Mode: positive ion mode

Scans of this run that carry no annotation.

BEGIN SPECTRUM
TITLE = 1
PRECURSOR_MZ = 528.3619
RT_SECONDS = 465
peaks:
354.287 <100> | 189.163 <90> | 314.306 <90> | 194.118 <87> | 270.877 <80>
142.083 <77> | 313.277 <77> | 343.248 <77> | 484.798 <73> | 495.341 <73>
298.983 <70> | 448.407 <70> | 222.900 <67> | 311.290 <67> | 207.138 <63>
491.316 <63> | 525.382 <60> | 456.299 <57> | 509.365 <57> | 526.377 <53>
END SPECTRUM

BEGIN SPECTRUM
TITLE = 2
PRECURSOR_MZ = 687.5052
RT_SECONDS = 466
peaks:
687.500 <100> | 175.134 <15> | 117.087 <13> | 359.262 <11> | 509.049 <8>
163.017 <7> | 244.159 <7> | 327.185 <7> | 629.422 <7> | 389.831 <7>
625.013 <6> | 648.936 <6> | 423.329 <6> | 627.457 <6> | 277.202 <6>
363.149 <6> | 513.355 <5> | 685.485 <5> | 101.058 <5> | 332.874 <5>
END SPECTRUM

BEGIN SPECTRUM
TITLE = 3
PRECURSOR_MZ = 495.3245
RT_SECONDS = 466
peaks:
495.324 <100> | 311.294 <37> | 373.240 <7> | 457.340 <7> | 492.304 <7>
89.054 <6> | 209.132 <5> | 290.996 <5> | 246.074 <5> | 399.275 <4>
453.343 <4> | 377.327 <4> | 483.123 <4> | 177.112 <4> | 458.952 <4>
172.013 <4> | 223.099 <3> | 312.296 <3> | 242.982 <3> | 331.816 <3>
467.797 <3> | 479.358 <3> | 361.161 <3> | 452.027 <3> | 461.303 <3>
493.348 <3>
END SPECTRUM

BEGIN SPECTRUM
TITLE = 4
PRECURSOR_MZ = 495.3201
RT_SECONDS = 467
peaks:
495.326 <100> | 315.808 <10> | 184.990 <10> | 375.208 <10> | 453.252 <10>
89.061 <9> | 107.966 <8> | 493.353 <8> | 177.114 <8> | 392.199 <8>
197.070 <8> | 311.297 <8> | 489.275 <8> | 473.790 <7> | 132.099 <7>
242.871 <7> | 276.993 <7> | 484.842 <7> | 238.161 <6> | 311.267 <6>
414.780 <5> | 474.164 <5> | 288.834 <5> | 312.283 <5> | 462.444 <5>
239.236 <5> | 437.324 <5>
END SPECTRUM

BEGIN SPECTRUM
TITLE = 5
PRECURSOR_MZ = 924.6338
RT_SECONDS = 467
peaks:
924.630 <100> | 155.003 <12> | 551.308 <11> | 453.333 <10> | 670.471 <9>
276.834 <9> | 549.333 <8> | 921.987 <8> | 923.026 <8> | 908.075 <8>
921.722 <8> | 153.082 <7> | 412.029 <7> | 641.362 <7> | 199.098 <7>
394.783 <6> | 540.354 <6> | 565.309 <6> | 635.953 <6> | 640.362 <6>
657.974 <6> | 845.537 <6> | 892.418 <6> | 323.905 <6> | 540.969 <6>
814.877 <6> | 862.924 <6> | 313.033 <5>
END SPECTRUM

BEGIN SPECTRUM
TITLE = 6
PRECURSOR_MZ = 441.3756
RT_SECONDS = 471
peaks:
161.133 <100> | 165.201 <90> | 176.152 <81> | 425.334 <81> | 265.205 <73>
299.239 <73> | 108.081 <71> | 147.121 <71> | 217.193 <68> | 269.199 <68>
123.116 <66> | 161.090 <63> | 175.107 <63> | 428.460 <59> | 191.177 <56>
253.199 <56> | 311.290 <56> | 383.189 <56> | 205.119 <54> | 235.173 <51>
288.236 <51> | 399.360 <51> | 137.131 <49> | 177.130 <49> | 311.091 <49>
421.362 <49> | 133.109 <46> | 287.232 <46>
END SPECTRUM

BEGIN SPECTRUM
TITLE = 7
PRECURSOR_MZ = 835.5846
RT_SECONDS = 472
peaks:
835.578 <100> | 833.581 <7> | 789.545 <3> | 832.557 <3> | 831.624 <3>
753.004 <3> | 832.649 <3> | 384.271 <2> | 651.525 <2> | 705.476 <2>
386.988 <2> | 597.435 <2> | 651.490 <2> | 173.133 <2> | 507.662 <2>
312.296 <2> | 220.065 <2> | 711.081 <2> | 747.548 <2> | 573.448 <2>
658.095 <2> | 133.090 <2> | 235.060 <2> | 283.251 <2> | 799.553 <2>
831.574 <2> | 162.037 <2> | 219.066 <2>
END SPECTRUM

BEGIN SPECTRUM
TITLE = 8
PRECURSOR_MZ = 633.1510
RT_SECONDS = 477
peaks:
633.151 <100> | 631.481 <10> | 311.292 <8> | 223.068 <6> | 364.339 <4>
372.101 <4> | 285.011 <4> | 301.059 <4> | 284.044 <4> | 252.876 <4>
182.887 <4> | 303.155 <3> | 131.067 <3> | 276.964 <3> | 243.170 <3>
546.878 <3> | 299.052 <3> | 443.369 <3> | 174.098 <3> | 426.353 <3>
356.065 <2> | 375.082 <2> | 525.282 <2> | 313.274 <2> | 373.101 <2>
373.225 <2> | 374.099 <2> | 539.365 <2>
END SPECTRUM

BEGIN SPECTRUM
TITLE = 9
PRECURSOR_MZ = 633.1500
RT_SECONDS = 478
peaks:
633.148 <100> | 373.099 <13> | 631.438 <8> | 127.150 <6> | 311.290 <6>
357.062 <6> | 631.348 <6> | 225.040 <5> | 301.065 <5> | 631.505 <5>
129.077 <5> | 163.148 <5> | 284.062 <5> | 630.419 <5> | 520.335 <4>
231.062 <4> | 321.209 <4> | 211.986 <4> | 239.093 <4> | 631.386 <4>
167.056 <4> | 222.153 <4> | 314.273 <4> | 539.653 <4> | 293.160 <4>
355.051 <4> | 447.111 <4> | 298.090 <3>
END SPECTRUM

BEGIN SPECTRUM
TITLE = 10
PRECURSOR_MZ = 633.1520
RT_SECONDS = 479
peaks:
633.154 <100> | 311.296 <8> | 371.115 <8> | 631.425 <8> | 630.458 <7>
287.009 <7> | 223.068 <6> | 631.475 <6> | 160.987 <5> | 358.073 <4>
373.116 <4> | 167.049 <4> | 225.048 <4> | 587.050 <4> | 224.063 <4>
488.189 <4> | 613.470 <4> | 616.368 <4> | 301.067 <4> | 358.053 <4>
602.424 <4> | 125.097 <3> | 282.055 <3> | 512.345 <3> | 350.827 <3>
371.238 <3> | 573.475 <3> | 268.995 <3>
END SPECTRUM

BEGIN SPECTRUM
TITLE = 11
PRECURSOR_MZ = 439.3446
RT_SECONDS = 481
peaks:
439.345 <100> | 174.141 <8> | 187.109 <6> | 437.361 <6> | 95.086 <5>
137.130 <5> | 82.945 <5> | 93.077 <5> | 145.098 <5> | 437.301 <5>
109.103 <4> | 275.201 <4> | 177.059 <4> | 178.903 <4> | 287.239 <4>
421.341 <4> | 238.141 <4> | 257.112 <4> | 137.089 <4> | 177.158 <4>
338.120 <4> | 375.758 <4> | 79.055 <3> | 107.084 <3> | 193.082 <3>
304.926 <3> | 355.295 <3> | 437.395 <3>
END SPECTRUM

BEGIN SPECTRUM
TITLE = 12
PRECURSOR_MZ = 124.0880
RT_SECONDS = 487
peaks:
124.085 <100> | 83.059 <13> | 106.026 <3>
END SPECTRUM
